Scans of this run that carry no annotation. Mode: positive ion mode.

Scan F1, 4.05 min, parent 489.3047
strong (>30%): 489.3021
medium (5-30%): 251.1237 265.1546 317.2370 335.2133 429.3004 437.3414 469.3219 487.2700 487.3128
weak (<5%): 161.1307 173.1154 179.1166 220.1336 225.8500 234.1342 261.1093 307.1357 311.1711 335.1850 453.3352 469.1424

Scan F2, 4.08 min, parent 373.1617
strong (>30%): 268.2617 373.1631
medium (5-30%): 125.1108 155.1079 163.0741 170.0113 194.0821 211.1435 212.2163 215.0995 251.1242 255.1715 268.0584 273.2159 277.2177 287.0380 318.7522 348.0075 353.1859 353.2320 355.0715 371.2712

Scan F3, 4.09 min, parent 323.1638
strong (>30%): 176.0811 321.1085 323.1673
medium (5-30%): 109.0244 117.0674 133.0611 139.1133 151.0710 151.0994 165.0880 170.0701 177.0856 186.0983 189.0861 197.0223 201.0929 203.1703 223.0729 243.1028 261.1993 267.1493 321.1977

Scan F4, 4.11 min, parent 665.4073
strong (>30%): 665.4065
medium (5-30%): 335.2238 663.3679 663.4046
weak (<5%): 165.0971 181.0792 207.1314 229.0731 319.1865 321.1045 333.1747 342.1590 352.1896 365.1345 369.1936 370.2067 371.2046 420.2296 496.2243 573.3420 629.3683 662.4042

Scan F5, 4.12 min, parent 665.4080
strong (>30%): 665.4062
weak (<5%): 125.0936 133.0824 139.0776 151.1095 211.9331 229.9529 261.1325 332.3124 337.1050 349.1996 352.2119 375.1041 380.1245 398.1218 486.2208 503.3013 610.8685 661.3310 662.3433 662.4283 663.3698

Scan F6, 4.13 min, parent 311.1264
strong (>30%): 142.9386 249.2189 311.1264
medium (5-30%): 107.0789 109.0668 109.0983 135.1127 153.0854 155.1006 163.1002 174.1192 181.1185 185.1182 201.1163 227.0677 231.2085 268.2602 277.2043 281.1557 293.2213 295.2276 309.2386

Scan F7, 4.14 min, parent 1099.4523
strong (>30%): 1099.4565
medium (5-30%): 1039.4282 1040.4386
weak (<5%): 181.1014 255.1024 311.1243 334.1956 418.2519 565.2965 599.2638 622.0295 679.2904 739.3276 799.3573 832.4346 859.3775 873.7772 919.4004 987.2463 1035.2872 1041.4374 1041.4707

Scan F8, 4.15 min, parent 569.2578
strong (>30%): 569.2618
medium (5-30%): 119.0844 125.0936 143.1003 149.0584 191.1028 200.1660 209.1147 210.1363 245.1463 251.1263 257.1362 291.2082 295.1570 337.1058 345.1989 363.2225 397.2394 454.1729 566.3196 567.3117 567.3467

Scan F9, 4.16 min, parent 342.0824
strong (>30%): 105.0296 149.0569 283.0259
medium (5-30%): 106.0326 150.0628 163.0724 212.9839 238.9995 265.0137 281.0280 284.0300 285.0262 340.1116 342.0810
weak (<5%): 149.0190 182.9730 200.9834 220.9892 240.0033 257.0121 266.0173 267.0168

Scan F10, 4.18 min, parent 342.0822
strong (>30%): 105.0295 149.0572 283.0255
medium (5-30%): 150.0603 163.0731 238.9991 265.0137 267.0178 281.0321 284.0276 285.0282 340.1099 342.0817
weak (<5%): 106.0325 182.9714 200.9833 212.9825 220.9881 230.9978 257.0131 287.0222

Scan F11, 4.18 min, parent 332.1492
strong (>30%): 149.0573
medium (5-30%): 105.0292 150.0612
weak (<5%): 197.0104 215.0224

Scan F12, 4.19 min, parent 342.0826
strong (>30%): 105.0296 149.0566 283.0262
medium (5-30%): 106.0330 150.0613 163.0741 182.9733 194.9728 200.9789 212.9825 220.9863 238.9999 265.0161 267.0174 284.0289 285.0277 340.1138 342.0823
weak (<5%): 164.0761 257.0072 281.0312 287.0283

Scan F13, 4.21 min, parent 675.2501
strong (>30%): 337.1050 365.1349 553.2482 675.2479
medium (5-30%): 232.0553 334.0968 363.1173 365.2280 366.1418 379.1445 493.0811 554.2502 555.2600 653.3631 673.3552
weak (<5%): 223.0997 257.1443 267.0783 359.1719 475.0626 571.2486 672.4111

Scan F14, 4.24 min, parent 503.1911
strong (>30%): 149.0572
medium (5-30%): 150.0597 193.0837 293.1021 337.1317
weak (<5%): 99.0384 105.0264 117.0592 193.1115 194.0951 501.3196

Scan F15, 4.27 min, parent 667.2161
strong (>30%): 337.1049
medium (5-30%): 338.1088 353.1017
weak (<5%): 339.2494 373.2294

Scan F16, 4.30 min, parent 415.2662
strong (>30%): 415.2672
medium (5-30%): 307.1492 381.2649 413.2410 413.2701
weak (<5%): 125.0944 139.0541 148.1254 151.1087 151.1452 175.0113 181.0815 238.1606 259.2118 280.1484 283.0740 291.2188 294.2661 309.1689 333.3082 397.3261 399.2425

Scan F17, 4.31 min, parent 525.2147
strong (>30%): 525.2089
medium (5-30%): 305.1025 409.1241 523.2820
weak (<5%): 123.0412 133.1001 135.1193 157.0796 166.0885 191.1203 261.1133 262.1112 264.2532 268.1581 375.1367 460.4651 487.3636 489.3654 505.2569 510.5822 522.3110 523.3497

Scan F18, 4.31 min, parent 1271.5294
strong (>30%): 1271.5308
medium (5-30%): 1211.4939
weak (<5%): 425.3430 555.3027 589.3238 753.4543 791.3646 802.1565 911.3994 912.4094 1031.4479 1091.4554 1092.4698 1151.4901 1152.5046 1153.4883 1171.7035 1196.6993 1212.5018 1213.5195 1214.5216 1269.4805

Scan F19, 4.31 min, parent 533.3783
strong (>30%): 531.3649 533.3839
medium (5-30%): 337.1060 530.3685 531.2689
weak (<5%): 125.0925 171.1028 251.1256 263.2045 277.2174 290.0677 313.1702 325.1753 327.1775 331.1772 359.1664 371.2242 417.1727 428.2613 433.2632 499.3334 530.2806

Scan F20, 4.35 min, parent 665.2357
strong (>30%): 337.1050 351.1197
medium (5-30%): 338.1075 352.1224 353.1241
weak (<5%): 209.1117 335.1902 339.1096 351.2121 506.3010 663.3348 663.4427

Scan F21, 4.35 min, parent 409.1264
strong (>30%): 409.1310
medium (5-30%): 85.0812 195.1349 243.0815 253.1539 353.1171 365.4145 391.2840 407.1471 407.2343 407.2811
weak (<5%): 81.0607 135.0792 145.1091 197.0870 227.1643 248.1611 263.1446 333.2552 348.2040 367.2816 386.1849

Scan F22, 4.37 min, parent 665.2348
strong (>30%): 337.1048 351.1208
medium (5-30%): 338.1056 352.1222 663.4096
weak (<5%): 151.0691 181.1050 188.1057 335.1154 335.1456 336.2230 339.1094 353.1266 357.1453 641.3444 662.4219 663.3417

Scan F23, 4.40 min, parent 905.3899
strong (>30%): 905.3946
medium (5-30%): 264.1630 278.1728 324.2599 355.1548 365.6949 452.7213 453.2711 456.2688 469.2628 588.2744 653.4229 664.7554 703.3988 845.3790 846.3698 901.5458 903.0515 903.3528 903.4957 903.5320 903.5750

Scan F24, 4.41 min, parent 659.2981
strong (>30%): 345.1802
medium (5-30%): 289.1146 337.1052 343.2224 346.1833 657.3906
weak (<5%): 168.1081 190.1143 247.1306 274.2848 291.1520 338.1100 341.2216 347.1863 365.1397 383.1486 387.2406 513.3704 603.4136 623.2896 641.4438 657.4531

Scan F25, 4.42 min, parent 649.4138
strong (>30%): 337.1045 649.4122
medium (5-30%): 338.1086 647.3336
weak (<5%): 335.1895 339.1124 365.1396 647.3940 647.4407

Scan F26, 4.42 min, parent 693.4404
strong (>30%): 693.4393
weak (<5%): 95.0448 175.0912 259.8807 276.1962 337.1082 338.1074 365.1425 379.2356 399.2265 489.4091 505.3650 521.3426 661.2859 677.4262 690.3973 690.4525 691.2778 691.3662 691.4107 691.4384 691.5198

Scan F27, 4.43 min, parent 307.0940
strong (>30%): 307.0985
medium (5-30%): 123.1122 144.9773 163.0743 171.0852 175.0204 223.1138 242.0526 246.0396 248.8694 249.1697 258.8629 287.2030 287.2373 289.1903 290.2513 291.1567 291.1943 298.1633 305.1143 305.1663 305.2185

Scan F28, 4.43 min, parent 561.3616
strong (>30%): 561.3603
weak (<5%): 123.0771 141.0870 240.1062 265.1464 345.2116 348.2170 359.2207 443.2161 558.4352 559.3311

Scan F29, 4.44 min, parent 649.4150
strong (>30%): 337.1050 649.4125
medium (5-30%): 338.1092
weak (<5%): 133.0842 221.1354 333.2035 335.2148 337.2505 647.3450 647.3975 647.4367

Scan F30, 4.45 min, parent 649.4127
strong (>30%): 337.1050 649.4136
medium (5-30%): 338.1100
weak (<5%): 227.1638 337.1554 449.2403 646.3811 647.3338 647.3774 647.4415

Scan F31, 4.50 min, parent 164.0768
strong (>30%): 105.0291 164.0772
medium (5-30%): 106.0324
weak (<5%): 105.0515

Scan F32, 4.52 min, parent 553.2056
strong (>30%): 553.2032
medium (5-30%): 333.0968 551.3227 551.5688 551.6597
weak (<5%): 133.0807 144.0750 146.0954 149.0587 155.1033 177.1093 193.0844 227.1994 257.1042 293.2057 309.2741 431.1657 550.0663 550.3512 550.3792 550.8318 550.9739

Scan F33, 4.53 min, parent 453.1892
strong (>30%): 453.1880
medium (5-30%): 348.1922
weak (<5%): 144.0750 145.1166 223.0942 231.1068 310.0772 331.1820 347.1857 380.3127 415.3185 435.3046 436.2668 436.3241 437.2434 450.2799 450.7527 450.8925 451.1711 451.2228 451.2912 451.5114

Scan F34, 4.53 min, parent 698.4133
strong (>30%): 698.4117
medium (5-30%): 89.0568 133.0825 144.0753 177.1101 188.1022 399.1801 407.2065 694.4399 695.4401 696.0678 696.4193 696.7503
weak (<5%): 166.0873 168.1021 221.1523 254.1423 265.1648 289.1876 317.8614 337.1061 695.1204

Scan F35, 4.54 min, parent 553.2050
strong (>30%): 553.2053
medium (5-30%): 551.3206 551.6570
weak (<5%): 89.0549 106.0457 124.0750 133.0828 149.0561 166.0899 177.1123 221.1388 227.1251 245.1341 293.2096 309.2723 333.0945 388.3045 431.1711 537.3342 550.3386 550.6295 551.5717

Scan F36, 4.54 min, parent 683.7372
strong (>30%): 683.7352
medium (5-30%): 133.0814 144.0739 166.0889 210.1185 337.1041 338.1120 365.1375 366.1422 680.4600 681.3931 681.4680 681.7320 682.0823
weak (<5%): 89.0582 177.1126 221.1367 232.1315 247.2055 333.2159 367.1386 451.2328

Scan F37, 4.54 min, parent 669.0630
strong (>30%): 669.0599
medium (5-30%): 89.0543 177.1109 666.7230 667.0626 667.4048
weak (<5%): 117.0891 133.0810 166.0877 188.0983 210.1164 232.1275 247.2076 254.1401 276.1508 291.2288 353.1805 355.2250 367.1436 451.2281 495.2592 666.9058

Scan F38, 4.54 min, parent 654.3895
strong (>30%): 654.3840
medium (5-30%): 89.0547 133.0829 177.1105 652.0459 652.3895 652.7263
weak (<5%): 85.0968 124.0767 166.0886 221.1424 232.1313 311.2035 333.2166 335.1683 337.1065 353.1824 365.1374 451.2301 646.7199 647.3947 651.4025

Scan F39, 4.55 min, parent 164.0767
strong (>30%): 105.0295 164.0769
medium (5-30%): 106.0329

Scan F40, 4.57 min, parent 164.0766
strong (>30%): 105.0293 164.0769
medium (5-30%): 106.0325

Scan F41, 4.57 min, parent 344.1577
strong (>30%): 163.0733
medium (5-30%): 105.0294 164.0766

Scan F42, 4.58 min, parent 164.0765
strong (>30%): 105.0294
medium (5-30%): 106.0325 164.0765

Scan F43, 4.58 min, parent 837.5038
strong (>30%): 837.4997
medium (5-30%): 835.0160 835.5204
weak (<5%): 89.0543 117.0867 121.0604 133.0824 155.0967 166.0874 177.1103 199.1226 210.1149 221.1361 247.2035 265.1661 291.2296 309.1904 804.4871 804.9974 826.5024 827.0117 834.4915

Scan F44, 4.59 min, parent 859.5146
strong (>30%): 859.5131
medium (5-30%): 133.0829 857.0324 857.5333
weak (<5%): 87.0401 89.0555 131.0670 166.0915 177.1116 188.1021 210.1187 221.1386 227.2045 228.2048 247.2034 291.2304 495.2539 826.5134 827.0132 827.5028 855.5989 856.5025

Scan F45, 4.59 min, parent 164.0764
strong (>30%): 105.0293
medium (5-30%): 106.0325 164.0767

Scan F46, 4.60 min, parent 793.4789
strong (>30%): 793.4747
medium (5-30%): 133.0834 790.9925 791.4893
weak (<5%): 87.0385 89.0533 124.0802 131.0680 165.0893 166.0872 175.0968 177.1102 188.1039 199.1244 221.1370 247.2057 265.1664 291.2328 453.1584 760.4722 782.9812 790.4645

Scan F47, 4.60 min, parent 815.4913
strong (>30%): 815.4856
medium (5-30%): 133.0832 177.1105 291.2330 813.0010 813.5061
weak (<5%): 89.0548 131.0677 166.0879 199.1246 210.1187 221.1370 227.1976 247.2038 265.1665 292.2406 495.2641 772.4418 782.4812 782.9836 812.4759 812.5493

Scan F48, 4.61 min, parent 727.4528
strong (>30%): 89.0554 133.0829 177.1100 199.1247 221.1373 291.2323 724.4269 724.9547 725.4569
medium (5-30%): 87.0389 124.0760 127.1445 131.0675 155.0968 165.0904 166.0899 175.0938 243.1515 247.2049 265.1646 287.1766 292.2362

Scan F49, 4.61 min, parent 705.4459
strong (>30%): 365.1367
medium (5-30%): 366.1400

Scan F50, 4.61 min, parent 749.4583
strong (>30%): 749.4487
medium (5-30%): 133.0831 177.1112 746.9645 747.4617
weak (<5%): 87.0400 89.0549 131.0695 144.0740 155.0981 166.0893 175.0940 188.1026 199.1238 221.1374 243.1516 247.2070 265.1644 291.2308 292.2361 738.4569 746.4366

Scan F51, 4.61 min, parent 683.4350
strong (>30%): 89.0550 133.0828 177.1113 221.1373 243.1513 247.2054 291.2322 680.9286 681.4326
medium (5-30%): 87.0399 102.0643 121.0624 124.0770 131.0662 146.0916 155.0974 165.0887 199.1238 265.1627 365.1376 366.1398 680.4009

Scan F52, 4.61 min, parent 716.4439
strong (>30%): 89.0548 133.0837 166.0881 177.1095 210.1152 232.1302 247.2058 254.1394 291.2325 311.2042 333.2169 713.4084 716.4438
medium (5-30%): 144.0754 188.1026 221.1364 298.1677 355.2289 407.2050 451.2318 495.2540 713.9200

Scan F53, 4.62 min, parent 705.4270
strong (>30%): 365.1366 705.4217
medium (5-30%): 133.0824 177.1109 366.1400 702.9429 703.4431
weak (<5%): 89.0550 199.1241 221.1375 243.1515 265.1655 291.2319 367.1440 702.4128

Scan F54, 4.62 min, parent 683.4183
strong (>30%): 683.4086
medium (5-30%): 133.0832 177.1102 680.9254 681.4279
weak (<5%): 87.0394 89.0550 121.0601 131.0666 155.0952 165.0889 199.1250 221.1371 243.1518 247.2059 265.1639 287.1758 291.2335 365.1365 366.1393 672.4153 680.4044

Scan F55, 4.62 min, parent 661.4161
strong (>30%): 89.0548 133.0830 177.1101 199.1242 221.1381 243.1505 291.2330 365.1359 658.3829 658.9162 659.4159
medium (5-30%): 87.0395 121.0613 124.0772 127.1433 131.0659 155.0965 165.0898 175.0956 247.2052 265.1665 292.2380

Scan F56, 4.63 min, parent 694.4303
strong (>30%): 89.0549 133.0830 144.0734 166.0882 177.1116 188.1018 210.1153 232.1299 247.2072 254.1441 276.1536 291.2325 333.2164 451.2267 691.3967 691.8962 694.4346
medium (5-30%): 165.0891 355.2252 377.2407 407.2068 692.4001

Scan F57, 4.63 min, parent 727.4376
strong (>30%): 727.4344
medium (5-30%): 133.0821 177.1100 724.9557 725.4572
weak (<5%): 89.0545 124.0776 144.0735 155.0990 165.0871 166.0891 175.0919 199.1248 221.1376 232.1284 243.1517 247.2027 265.1638 276.1599 291.2319 694.4340 724.4242

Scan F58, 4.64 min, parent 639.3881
strong (>30%): 639.3818
medium (5-30%): 133.0829 177.1101 636.9017 637.4065
weak (<5%): 87.0387 89.0544 102.0651 121.0603 127.1455 131.0692 155.0964 165.0886 166.0880 199.1235 221.1366 243.1498 247.2040 265.1641 291.2309 628.3961 636.3757

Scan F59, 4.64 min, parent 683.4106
strong (>30%): 683.4080
medium (5-30%): 680.9332 681.4283
weak (<5%): 89.0544 124.0768 131.0654 133.0835 144.0750 155.0970 165.0894 168.1070 177.1112 199.1248 221.1381 243.1535 247.2055 265.1637 291.2315 365.1385 672.4163 672.9188 680.4035

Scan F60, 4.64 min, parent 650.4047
strong (>30%): 89.0548 133.0828 144.0737 166.0880 177.1089 188.0993 210.1144 232.1285 247.2050 254.1459 291.2302 311.2026 337.1039 355.2313 407.2035 451.2305 647.3696 647.8718
medium (5-30%): 289.1902 333.2177 495.2573 648.4278

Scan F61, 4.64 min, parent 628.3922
strong (>30%): 89.0546 133.0831 144.0734 166.0871 177.1095 188.1030 210.1170 232.1292 247.2060 291.2321 311.2007 625.3572 625.8593 628.3927
medium (5-30%): 221.1383 254.1423 311.7026 355.2256 407.2044 451.2301 495.2567 565.3227

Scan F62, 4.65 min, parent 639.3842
strong (>30%): 639.3823
medium (5-30%): 636.9034
weak (<5%): 87.0379 89.0549 133.0826 144.0750 155.0968 165.0896 177.1109 188.1029 199.1236 210.1170 221.1380 243.1511 247.2064 265.1664 291.2326 606.3835 628.3830 628.8918 636.3730 637.4028

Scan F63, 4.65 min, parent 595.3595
strong (>30%): 595.3563
medium (5-30%): 133.0827
weak (<5%): 85.0950 87.0408 89.0550 121.0606 155.0971 165.0881 166.0863 177.1105 199.1238 209.1168 221.1383 243.1517 247.2046 291.2317 521.2988 584.3681 584.8608 592.3464 592.8712 593.3771

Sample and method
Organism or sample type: Homo sapiens
Acquired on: maXis
Study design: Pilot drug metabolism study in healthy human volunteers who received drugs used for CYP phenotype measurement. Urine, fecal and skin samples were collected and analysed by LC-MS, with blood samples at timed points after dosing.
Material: skin
Clinical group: healthy
Dataset: DrugMetabolism
Keywords: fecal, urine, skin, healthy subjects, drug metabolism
